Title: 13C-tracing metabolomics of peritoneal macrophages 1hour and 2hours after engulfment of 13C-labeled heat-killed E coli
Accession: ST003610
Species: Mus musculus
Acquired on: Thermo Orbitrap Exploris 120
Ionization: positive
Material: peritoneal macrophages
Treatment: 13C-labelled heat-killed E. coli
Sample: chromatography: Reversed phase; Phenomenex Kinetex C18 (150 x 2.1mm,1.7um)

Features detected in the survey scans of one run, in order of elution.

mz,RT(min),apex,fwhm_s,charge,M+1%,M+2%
710.078,0.66,8.2e5,1,-,-,-
102.128,0.66,8.1e5,1,-,-,-
709.935,0.66,7.4e5,1,-,-,-
710.221,0.66,5.5e5,1,-,-,-
150.058,0.66,4.7e5,1,-,-,-
165.055,0.66,3.5e5,1,-,-,-
261.058,0.66,3.0e5,2,-,-,-
827.755,0.66,2.8e5,1,-,-,-
241.155,0.66,2.7e5,1,-,-,-
210.112,0.66,2.3e5,1,-,-,-
215.016,0.66,2.2e5,1,-,-,-
189.123,0.66,1.8e5,1,-,-,-
243.183,0.66,1.6e5,1,-,-,-
116.144,0.66,8.6e4,1,-,-,-
203.139,0.66,7.0e4,2,-,-,-
205.119,0.66,6.9e4,1,-,-,-
175.108,0.66,6.6e4,2,-,-,-
101.060,0.66,5.7e4,5,-,-,-
174.128,0.66,5.3e4,12,-,-,-
451.013,0.66,4.9e4,4,-,-,-
487.950,0.67,1.8e5,4,-,-,-
150.128,0.67,1.1e5,4,-,-,-
368.995,0.67,1.0e5,5,-,-,-
426.218,0.67,4.8e4,3,-,-,-
387.978,0.67,4.2e4,4,-,-,-
305.001,0.67,4.1e4,1,-,-,-
217.105,0.67,4.0e4,2,-,-,-
158.963,0.67,4.0e4,1,-,-,-
293.085,0.68,3.8e5,9,-,-,-
339.038,0.68,6.3e4,4,-,-,-
106.050,0.68,3.9e4,3,-,-,-
403.968,0.68,9.2e4,5,-,-,-
324.002,0.68,8.5e4,5,-,-,-
173.078,0.68,6.5e4,3,-,-,-
237.221,0.68,5.1e4,5,-,-,-
143.107,0.68,4.2e4,3,-,-,-
153.139,0.69,1.6e5,4,-,-,-
533.016,0.69,9.0e4,5,-,-,-
360.884,0.69,5.2e4,2,-,-,-
227.201,0.69,5.2e4,62,-,-,-
211.069,0.69,4.6e4,2,-,-,-
157.026,0.69,4.0e4,3,-,-,-
258.110,0.69,6.9e5,2,1,8,-
465.968,0.69,3.1e5,5,-,-,-
585.927,0.69,6.2e4,4,-,-,-
383.965,0.69,4.9e4,4,-,-,-
195.102,0.69,4.4e4,7,-,-,-
316.077,0.70,2.7e5,2,-,-,-
78.770,0.70,1.3e5,4,-,-,-
185.154,0.70,5.0e4,10,-,-,-
451.004,0.70,4.7e4,3,-,-,-
233.113,0.70,4.4e4,6,-,-,-
279.093,0.70,2.3e5,64,1,23,-
170.096,0.70,1.1e5,63,-,-,-
560.054,0.70,5.4e4,4,-,-,-
199.180,0.70,5.0e4,5,-,-,-
100.076,0.71,2.3e5,21,-,-,-
660.083,0.71,1.5e5,10,-,-,-
140.011,0.71,1.3e5,4,-,-,-
383.983,0.71,1.2e5,3,-,-,-
249.108,0.71,9.2e4,2,-,-,-
448.291,0.71,6.1e4,6,-,-,-
541.964,0.71,5.3e4,3,-,-,-
780.041,0.71,4.7e4,5,-,-,-
471.024,0.71,4.5e4,2,-,-,-
128.018,0.71,4.2e4,3,-,-,-
160.060,0.71,7.5e5,2,1,8,-
296.105,0.71,2.0e5,6,-,-,-
177.958,0.71,1.2e5,5,-,-,-
167.013,0.71,1.1e5,60,-,-,-
76.039,0.71,1.1e5,6,-,-,-
560.079,0.71,9.1e4,5,-,-,-
758.060,0.71,7.8e4,4,-,-,-
238.952,0.71,5.6e4,6,-,-,-
159.113,0.71,5.3e4,3,-,-,-
86.060,0.71,5.0e4,7,-,-,-
344.215,0.71,4.8e4,7,-,-,-
217.082,0.71,4.7e4,5,-,-,-
323.981,0.71,4.4e4,4,-,-,-
114.055,0.71,4.3e4,7,-,-,-
294.096,0.71,9.0e5,5,-,-,-
429.022,0.71,1.4e5,4,-,-,-
195.968,0.71,1.4e5,5,-,-,-
236.957,0.71,1.4e5,5,-,-,-
176.055,0.71,6.3e4,7,-,-,-
203.103,0.71,6.2e4,2,-,-,-
176.954,0.71,5.6e4,2,-,-,-
415.033,0.71,5.3e4,4,-,-,-
171.138,0.71,4.9e4,15,-,-,-
434.992,0.71,4.6e4,3,-,-,-
73.526,0.71,4.6e4,4,-,-,-
585.189,0.71,4.3e4,4,-,-,-
271.227,0.71,3.9e4,4,-,-,-
443.986,0.72,5.8e5,5,1,17,-
381.986,0.72,4.6e5,3,1,11,-
241.216,0.72,5.9e4,59,-,-,-
413.045,0.72,5.3e4,2,-,-,-
203.007,0.72,4.9e4,5,-,-,-
158.154,0.72,4.7e4,6,-,-,-
441.991,0.72,4.6e4,5,-,-,-
204.089,0.72,4.2e4,7,-,-,-
331.045,0.72,1.8e5,8,-,-,-
275.935,0.72,6.0e4,3,-,-,-
446.994,0.72,5.2e4,5,-,-,-
357.008,0.72,5.0e4,5,-,-,-
163.133,0.72,3.9e4,5,-,-,-
349.018,0.73,4.7e5,7,1,13,43
73.275,0.73,3.4e5,5,-,-,-
302.019,0.73,2.2e5,10,-,-,-
218.984,0.73,1.3e5,5,-,-,-
736.077,0.73,1.2e5,5,1,35,-
310.087,0.73,1.1e5,4,-,-,-
674.077,0.73,9.8e4,4,-,-,-
355.011,0.73,9.1e4,5,-,-,-
187.000,0.73,8.1e4,5,-,-,-
345.017,0.73,4.3e4,7,-,-,-
267.268,0.73,4.1e4,29,-,-,-
111.020,0.73,7.9e5,2,-,-,-
247.093,0.73,5.6e5,6,1,11,-
317.056,0.73,2.5e5,7,-,-,-
315.092,0.73,1.6e5,7,-,-,-
174.957,0.73,1.1e5,4,-,-,-
74.096,0.73,1.1e5,4,-,-,-
623.136,0.73,6.9e4,5,-,-,-
600.182,0.73,6.5e4,3,-,-,-
115.076,0.73,6.3e4,8,-,-,-
607.171,0.73,5.4e4,5,-,-,-
199.169,0.73,5.3e4,6,-,-,-
207.986,0.73,4.4e4,4,-,-,-
137.964,0.73,4.2e4,5,-,-,-
175.031,0.74,5.1e5,2,-,-,-
102.034,0.74,4.9e5,1,-,-,-
171.149,0.74,1.9e5,63,-,-,-
255.232,0.74,1.3e5,63,-,-,-
83.086,0.74,7.8e4,6,-,-,-
641.109,0.74,6.6e4,5,-,-,-
307.113,0.74,6.5e4,4,-,-,-
191.001,0.74,6.3e4,8,-,-,-
580.095,0.74,5.1e4,5,-,-,-
354.012,0.74,4.9e4,7,-,-,-
119.001,0.74,4.7e4,5,-,-,-
153.091,0.74,4.0e4,5,-,-,-
638.100,0.74,6.8e5,6,1,26,7
81.521,0.74,5.4e5,2,-,-,-
166.026,0.74,4.0e5,5,-,-,-
187.071,0.74,1.9e5,6,-,-,-
89.507,0.74,1.5e5,2,-,-,-
224.948,0.74,8.3e4,8,-,-,-
210.009,0.74,5.5e4,4,-,-,-
153.041,0.74,5.3e4,5,-,-,-
128.019,0.74,4.4e4,6,-,-,-
91.543,0.74,4.4e4,4,-,-,-
167.107,0.74,4.3e4,10,-,-,-
97.534,0.74,3.9e4,7,-,-,-
344.014,0.75,3.3e5,12,-,-,-
177.087,0.75,1.3e5,9,-,-,-
342.015,0.75,1.2e5,9,-,-,-
428.037,0.75,1.1e5,12,-,-,-
83.536,0.75,1.0e5,53,-,-,-
176.010,0.75,9.4e4,8,-,-,-
113.017,0.75,8.2e4,3,-,-,-
83.060,0.75,6.8e4,9,-,-,-
145.035,0.75,5.7e4,52,-,-,-
952.173,0.75,5.6e4,4,1,44,-
113.071,0.75,5.1e4,5,-,-,-
133.032,0.75,4.5e4,4,-,-,-
315.099,0.75,4.2e4,3,-,-,-
112.520,0.75,4.1e4,6,-,-,-
157.086,0.75,3.9e4,7,-,-,-
82.537,0.75,6.0e5,3,-,-,-
111.039,0.75,1.5e5,5,-,-,-
283.263,0.75,1.3e5,63,1,23,-
350.015,0.75,1.1e5,6,-,-,-
186.993,0.75,1.0e5,5,-,-,-
930.191,0.75,1.0e5,4,1,40,-
151.096,0.75,4.0e4,6,-,-,-
99.531,0.75,4.4e5,5,-,-,-
150.058,0.75,3.4e5,4,-,-,-
175.012,0.75,1.9e5,6,2,24,-
168.983,0.75,1.6e5,5,-,-,-
158.037,0.75,1.5e5,5,-,-,-
69.045,0.75,1.4e5,13,-,-,-
91.028,0.75,1.2e5,2,-,-,-
178.991,0.75,1.1e5,56,-,-,-
151.035,0.75,9.2e4,58,-,-,-
175.533,0.75,8.2e4,2,-,-,-
165.983,0.75,5.8e4,9,-,-,-
96.515,0.75,5.8e4,3,-,-,-
186.539,0.75,5.7e4,2,-,-,-
155.975,0.75,5.5e4,15,-,-,-
179.493,0.75,5.2e4,8,-,-,-
159.076,0.75,4.9e4,7,-,-,-
141.114,0.76,2.8e5,8,-,-,-
125.986,0.76,2.2e5,7,-,-,-
91.505,0.76,9.6e4,4,-,-,-
140.996,0.76,8.8e4,8,-,-,-
315.095,0.76,8.0e4,4,-,-,-
184.485,0.76,7.1e4,58,-,-,-
139.988,0.76,6.0e4,3,-,-,-
131.082,0.76,5.8e4,5,-,-,-
